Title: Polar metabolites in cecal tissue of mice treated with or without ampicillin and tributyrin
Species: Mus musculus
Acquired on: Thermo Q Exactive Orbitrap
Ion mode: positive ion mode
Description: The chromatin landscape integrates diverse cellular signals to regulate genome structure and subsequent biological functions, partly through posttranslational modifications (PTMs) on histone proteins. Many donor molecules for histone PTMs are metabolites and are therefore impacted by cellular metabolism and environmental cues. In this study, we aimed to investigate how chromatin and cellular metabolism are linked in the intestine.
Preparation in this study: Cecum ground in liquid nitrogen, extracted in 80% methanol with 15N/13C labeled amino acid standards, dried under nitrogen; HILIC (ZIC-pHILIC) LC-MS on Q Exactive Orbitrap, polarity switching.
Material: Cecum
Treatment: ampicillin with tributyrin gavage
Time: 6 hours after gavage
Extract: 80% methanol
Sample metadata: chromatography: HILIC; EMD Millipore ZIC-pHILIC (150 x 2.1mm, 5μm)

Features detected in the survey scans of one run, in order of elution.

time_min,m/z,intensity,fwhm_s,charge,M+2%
25.21,151.035,5.9e5,423,1,-
25.34,140.082,1.1e5,642,-,-
25.34,153.033,9.6e4,354,-,-
25.34,72.980,8.8e4,14,-,-
25.37,79.021,8.6e5,489,-,-
25.37,74.096,8.1e5,494,-,-
25.37,130.086,2.4e5,289,-,-
25.37,113.071,1.0e5,511,-,-
25.47,187.133,1.2e5,456,-,-
25.51,84.056,2.1e5,464,-,-
25.81,72.980,8.1e4,22,-,-
25.97,100.050,1.1e5,511,-,-
26.00,119.039,9.3e4,207,-,-
26.14,144.048,2.2e5,684,-,-
26.24,60.081,2.4e5,576,-,-
26.24,143.040,9.9e4,265,-,-
26.37,72.980,8.4e4,40,-,-
26.67,100.076,5.6e5,153,-,-
26.80,102.128,8.6e5,477,-,-
26.80,72.980,8.3e4,16,-,-
26.90,163.133,4.8e5,456,1,-
26.90,151.096,1.5e5,497,-,-
26.90,107.070,9.1e4,109,-,-
26.90,83.085,8.9e4,484,-,-
26.90,89.060,8.0e4,483,-,-
26.90,290.269,7.9e4,18,-,-
26.93,278.211,2.4e5,14,1,-
26.93,155.107,1.3e5,462,-,-
26.97,228.196,2.6e5,18,-,-
26.97,280.263,2.0e5,16,1,-
26.97,222.149,9.8e4,14,-,-
26.97,226.180,9.6e4,458,-,-
27.00,109.101,9.2e4,449,-,-
27.03,338.342,7.3e5,16,1,-
27.03,172.133,7.3e5,296,-,-
27.03,282.279,2.1e5,16,1,-
27.03,200.164,8.7e4,24,-,-
27.03,256.263,8.3e4,20,-,-
27.07,235.180,9.0e4,16,-,-
27.07,242.248,8.4e4,14,-,-
27.11,663.454,3.1e5,18,1,11
27.11,680.480,1.9e5,20,1,13
27.27,274.274,1.1e5,28,1,-
27.27,537.535,2.9e5,28,1,-
27.40,202.180,3.2e5,638,-,-
27.47,565.567,2.8e5,42,1,8
27.70,278.223,1.0e5,91,-,-
28.23,140.082,1.1e5,131,-,-
28.33,100.076,5.2e5,61,-,-
28.62,140.082,1.1e5,26,-,-
29.02,100.076,4.3e5,14,-,-
